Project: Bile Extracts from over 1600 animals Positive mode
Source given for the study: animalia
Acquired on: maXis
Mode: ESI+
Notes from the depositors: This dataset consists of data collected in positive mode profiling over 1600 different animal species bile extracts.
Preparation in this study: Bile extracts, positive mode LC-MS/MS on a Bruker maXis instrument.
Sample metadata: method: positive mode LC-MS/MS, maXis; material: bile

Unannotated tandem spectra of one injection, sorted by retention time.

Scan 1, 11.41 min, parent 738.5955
670.4940:5 670.6072:100 671.4966:4 671.6096:47 672.5728:4 672.6236:10

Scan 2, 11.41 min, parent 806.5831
226.9552:4 670.5059:9 670.6092:100 671.6106:51 672.6079:11

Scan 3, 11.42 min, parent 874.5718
157.1291:3 158.9645:91 226.9522:100 670.6014:30 671.4454:4 671.5567:5 671.6105:21 672.6201:5

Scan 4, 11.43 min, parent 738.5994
670.6085:100 671.6153:43 672.6210:11

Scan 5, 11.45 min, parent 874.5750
158.9665:73 226.9515:100 227.9598:4 670.6141:41 671.6265:13

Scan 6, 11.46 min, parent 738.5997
670.6097:100 671.6136:51 672.6209:14

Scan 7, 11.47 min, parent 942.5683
158.9653:28 226.9520:100 227.9529:3 294.9406:12 670.6088:18 671.6234:7

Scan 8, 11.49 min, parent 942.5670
158.9660:46 226.9525:100 227.9570:4 294.9379:12 670.6099:16 671.6219:9

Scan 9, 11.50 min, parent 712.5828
644.2103:4 644.4757:10 644.5925:100 645.5965:49 646.5023:3 646.6030:14

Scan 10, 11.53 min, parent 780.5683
226.9509:3 644.4690:13 644.5966:100 645.5946:70 646.5956:11

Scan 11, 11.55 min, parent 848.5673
158.9644:60 159.9725:5 226.9119:5 226.9543:100 262.0887:5 644.4859:14 644.5393:17 644.5954:43 645.5910:5 645.6292:8 646.6230:6 670.6276:10

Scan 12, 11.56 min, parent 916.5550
132.9883:5 158.9662:26 202.9755:3 226.8838:3 226.9524:100 294.9380:11 644.5154:3 644.5856:13 645.6064:6 646.6042:3 671.6234:3

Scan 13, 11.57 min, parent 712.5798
644.5955:100 645.4495:3 645.6062:38 646.6019:11

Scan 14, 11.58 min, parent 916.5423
134.9939:3 158.9660:34 159.9636:4 226.8834:4 226.9514:100 270.9839:3 294.9349:9 644.5998:11 645.5981:8

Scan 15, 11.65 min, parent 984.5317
129.9808:6 132.9901:4 158.9662:28 204.9761:6 226.7872:3 226.9509:100 270.9857:5 294.9383:12 334.9325:4 362.9233:4 488.9498:4 644.5930:5 670.6102:5 671.5933:4

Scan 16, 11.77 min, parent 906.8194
158.9527:9 176.0623:6 185.9809:5 200.8821:6 226.9024:7 226.9500:100 294.9329:11 362.9186:33 363.8777:5 417.2144:5 430.9124:56 496.9837:6 498.8783:7 498.9037:10 558.2834:5 566.8792:9 670.6130:12 708.6313:5

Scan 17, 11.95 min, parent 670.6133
158.9693:39 162.0205:27 174.9451:19 226.9540:100 267.1122:18 667.3799:23 668.5732:20

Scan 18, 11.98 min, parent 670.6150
158.9656:14 216.9303:5 226.9502:13 264.2566:8 464.8825:5 638.5992:6 667.5239:7 670.6115:100

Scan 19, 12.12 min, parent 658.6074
120.9923:10 145.0529:6 148.0377:7 158.9609:11 184.8876:8 216.8610:5 216.9173:11 226.9533:12 252.8811:7 264.2662:6 320.8838:6 658.6074:100

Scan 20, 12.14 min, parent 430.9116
101.0745:8 158.9664:100 159.9679:15 226.9496:25 227.9465:5

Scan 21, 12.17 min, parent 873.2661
146.9857:5 158.9654:17 200.9512:15 226.9507:100 227.9293:5 270.9330:5 284.9387:4 294.9317:12 311.9337:6 328.8885:5 336.9258:17 362.9258:36 378.9170:7 394.8799:5 404.9125:5 421.8317:5 430.8228:7 430.9069:17 472.8779:5 498.8954:12 566.8674:7 568.8574:5 604.5366:6 634.8751:9 733.8276:4 749.5230:8 762.8424:5 808.4751:5 808.5440:7

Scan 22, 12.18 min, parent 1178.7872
158.9672:16 226.9518:100 227.9486:9 228.9656:5 294.9410:13 336.9390:4 362.9241:33 430.8466:9 430.9105:40 431.9173:6 432.8949:7 498.8213:5 498.9031:25 499.9022:4 512.9281:5 566.8885:26 574.8391:4 591.1641:4 608.7662:4 608.8588:6 634.8672:21 635.7759:5 702.8621:15 770.7702:5 770.8467:13 771.8367:5 772.8289:5 819.5327:5 835.6612:7 838.6511:5 838.8407:17 906.8260:8 907.4497:5 907.5175:5 908.4965:6 978.2869:4

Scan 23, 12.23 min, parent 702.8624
158.9651:24 226.9513:100 227.9547:4 294.9345:4 362.9240:12 430.9147:6

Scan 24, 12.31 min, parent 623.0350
200.9554:7 204.9793:9 206.9724:6 208.9631:6 216.9182:5 226.9463:8 244.9343:5 267.9361:5 280.8954:8 285.9725:6 287.9518:6 289.9421:14 311.9514:10 331.9555:13 332.9412:6 351.9566:9 352.9431:5 353.9521:5 393.9742:23 395.9565:5 413.9682:14 415.9751:17 455.9900:30 457.9733:8 475.9231:7 475.9812:17 477.9850:26 479.0042:7 495.9990:6 540.0005:100 540.9770:9 541.0219:9 558.0208:37 559.0212:6 602.0323:5 623.0342:92

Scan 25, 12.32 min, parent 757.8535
123.1194:4 135.0089:4 137.1297:4 138.0975:4 146.9839:12 158.9651:8 184.0732:100 185.0759:5 200.9433:9 216.9244:6 226.9470:20 278.8961:6 280.8736:12 280.9011:9 574.4797:7 593.6973:6

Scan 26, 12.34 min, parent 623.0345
125.9906:8 245.9334:7 269.9286:5 287.9539:6 288.9457:5 289.9373:13 291.9370:4 309.9517:3 311.9485:8 329.9593:5 331.9556:14 333.9535:5 351.9625:12 352.9416:4 353.9514:6 371.9713:4 393.9741:18 394.9716:4 413.9437:7 413.9767:12 415.9237:5 415.9795:14 416.9658:4 455.9835:21 457.9837:7 475.9947:24 477.9845:32 478.9851:7 495.9959:4 519.9724:4 540.0057:100 540.9981:12 542.0172:4 558.0178:23 559.0110:5 623.0328:85

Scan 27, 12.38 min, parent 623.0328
168.0043:4 204.9752:3 245.9402:5 248.9838:4 265.9395:4 267.9348:5 269.9412:5 285.9558:4 289.9405:7 290.9298:5 291.9427:5 329.9545:5 331.9528:15 333.9494:6 349.9668:4 351.9604:7 352.9479:5 353.9576:4 373.9467:3 393.9702:23 395.9642:5 411.9832:4 413.9767:21 415.9734:13 455.9181:4 455.9851:21 457.9809:7 475.9910:22 477.0034:4 477.9901:37 478.9850:4 540.0042:100 541.0120:13 558.0153:34 559.0150:4 623.0292:84

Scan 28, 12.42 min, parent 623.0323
125.9944:4 245.9352:4 287.9411:4 289.9455:6 311.9471:5 329.9559:5 331.9520:11 333.9496:3 351.9585:8 353.9554:7 393.9722:23 395.9664:5 413.9773:15 415.9744:13 416.9554:4 455.9834:17 457.9817:6 475.9889:22 477.9885:36 478.9660:3 478.9981:4 539.8819:4 540.0043:88 541.0040:10 558.0143:28 559.0198:4 623.0317:100

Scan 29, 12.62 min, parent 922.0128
301.1402:100 302.0871:4 302.1429:23 417.7535:3 570.5737:3 622.0153:5 623.0321:5 644.0062:13 831.8640:3 922.0109:47

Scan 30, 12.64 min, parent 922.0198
292.9791:5 300.9833:4 301.0707:8 301.1395:100 302.1410:28 303.1503:4 342.1671:8 532.9649:4 622.0394:6 644.0182:8 719.7515:5 922.0144:67

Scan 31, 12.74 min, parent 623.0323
125.9940:5 245.9383:4 247.9368:4 269.9414:4 274.9332:3 287.9505:5 289.9445:7 290.9280:4 291.9384:5 311.9492:4 329.9550:5 331.9513:16 333.9495:4 351.9585:11 353.9545:5 373.9640:4 393.9691:25 395.9669:6 413.9753:16 415.9723:17 455.9854:20 457.9837:7 475.9931:23 477.9877:41 478.9801:6 540.0056:100 541.0068:13 558.0157:32 559.0225:4 623.0314:91

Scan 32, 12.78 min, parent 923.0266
300.9785:6 301.1421:100 302.1293:16 555.9611:5 621.9450:8 643.9832:6 669.7120:6 678.0006:8 715.9613:6 923.0280:23

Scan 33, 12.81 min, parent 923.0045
164.9238:6 301.1375:100 302.1243:13 302.1450:19 490.8867:6 622.0375:7 644.0048:11 923.0114:24

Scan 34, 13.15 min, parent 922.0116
301.0794:4 301.1422:50 302.1381:4 342.1726:7 644.0272:13 922.0120:100

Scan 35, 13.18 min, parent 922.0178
220.1103:4 301.1399:79 302.1515:11 359.9403:4 593.8842:4 644.0175:14 922.0169:100

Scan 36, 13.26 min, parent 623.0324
125.9952:3 269.9375:5 274.9313:4 287.9451:5 289.9415:8 290.9277:5 291.9410:4 309.9512:4 329.9571:4 331.9546:12 333.9469:5 349.9657:4 351.9571:9 353.9585:5 373.9625:5 391.9728:3 393.9691:24 395.9667:5 411.9805:3 413.9764:14 415.9719:14 455.9871:19 457.9805:7 475.9947:23 477.9889:41 478.9935:5 540.0066:100 541.0064:14 558.0163:33 623.0323:94

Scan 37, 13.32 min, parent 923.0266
245.0714:19 301.1371:100 302.1460:23 622.0129:16 643.9972:23 662.6547:13 789.9487:17

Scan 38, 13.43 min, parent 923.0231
115.0420:17 301.1402:100 622.0237:29 790.0186:16 923.0280:57

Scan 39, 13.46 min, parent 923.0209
301.0848:13 301.1393:100 302.1490:30 789.9935:23 923.0100:45

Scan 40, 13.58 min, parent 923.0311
301.0597:13 301.1434:100 302.1460:24 534.6910:12 567.9371:12 643.9957:12 790.0054:23
